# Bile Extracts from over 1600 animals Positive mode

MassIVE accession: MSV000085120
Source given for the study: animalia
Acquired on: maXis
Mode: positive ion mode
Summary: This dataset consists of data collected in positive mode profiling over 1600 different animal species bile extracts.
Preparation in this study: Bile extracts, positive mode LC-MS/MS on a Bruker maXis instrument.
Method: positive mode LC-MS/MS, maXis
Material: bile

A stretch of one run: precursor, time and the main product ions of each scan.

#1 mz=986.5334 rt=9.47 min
**++++, > 70 %** 782.568
**+++, 30–70 %** 146.982,723.499,783.560
**++, 10–30 %** 577.509,599.504,600.499,724.502,808.576,809.582

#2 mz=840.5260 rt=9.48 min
**++++, > 70 %** 146.981,184.073
**+++, 30–70 %** 782.568
**++, 10–30 %** 599.494,600.505,653.557,723.492,724.500,782.518,783.574

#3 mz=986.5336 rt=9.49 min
**++++, > 70 %** 782.568
**+++, 30–70 %** 146.980,783.578
**++, 10–30 %** 599.505,723.504,724.470,724.505,782.421,784.583
**+, ≤ 10 %** 749.508

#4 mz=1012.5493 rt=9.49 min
**++++, > 70 %** 808.584,810.601
**+++, 30–70 %** 146.982,809.581,811.616
**++, 10–30 %** 625.533,627.528,749.521,751.533,811.564

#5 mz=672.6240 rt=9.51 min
**++++, > 70 %** 672.625
**+, ≤ 10 %** 115.069

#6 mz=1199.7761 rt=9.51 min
**++++, > 70 %** 1199.773
**++, 10–30 %** 808.585,810.600
**+, ≤ 10 %** 749.505,782.568,783.561,809.580,810.517,811.596,1197.772

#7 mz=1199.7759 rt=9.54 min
**++++, > 70 %** 1199.774
**+++, 30–70 %** 808.588
**++, 10–30 %** 782.550,809.596,810.598,811.612
**+, ≤ 10 %** 625.526,749.509,751.528,808.482

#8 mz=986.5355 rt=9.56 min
**++++, > 70 %** 782.572
**+++, 30–70 %** 146.983,599.502,723.485,783.572,983.711
**++, 10–30 %** 184.072,784.576,808.601,984.723

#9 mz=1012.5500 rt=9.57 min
**++++, > 70 %** 808.584,810.599
**+++, 30–70 %** 146.981
**++, 10–30 %** 226.953,625.501,749.507,751.522,808.474,809.580,811.588

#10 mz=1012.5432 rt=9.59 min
**++++, > 70 %** 808.587
**+++, 30–70 %** 751.531,809.587,810.594
**++, 10–30 %** 146.975,226.949,749.512,750.516,752.535,811.608

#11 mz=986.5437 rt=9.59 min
**++++, > 70 %** 782.569,983.724
**+++, 30–70 %** 146.981,723.488,783.578,984.737
**++, 10–30 %** 599.502,671.470,724.488,782.470

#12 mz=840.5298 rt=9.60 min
**++++, > 70 %** 146.980,184.073
**+++, 30–70 %** 723.501,782.567
**++, 10–30 %** 577.525,599.452,599.498,724.483,778.535,783.581
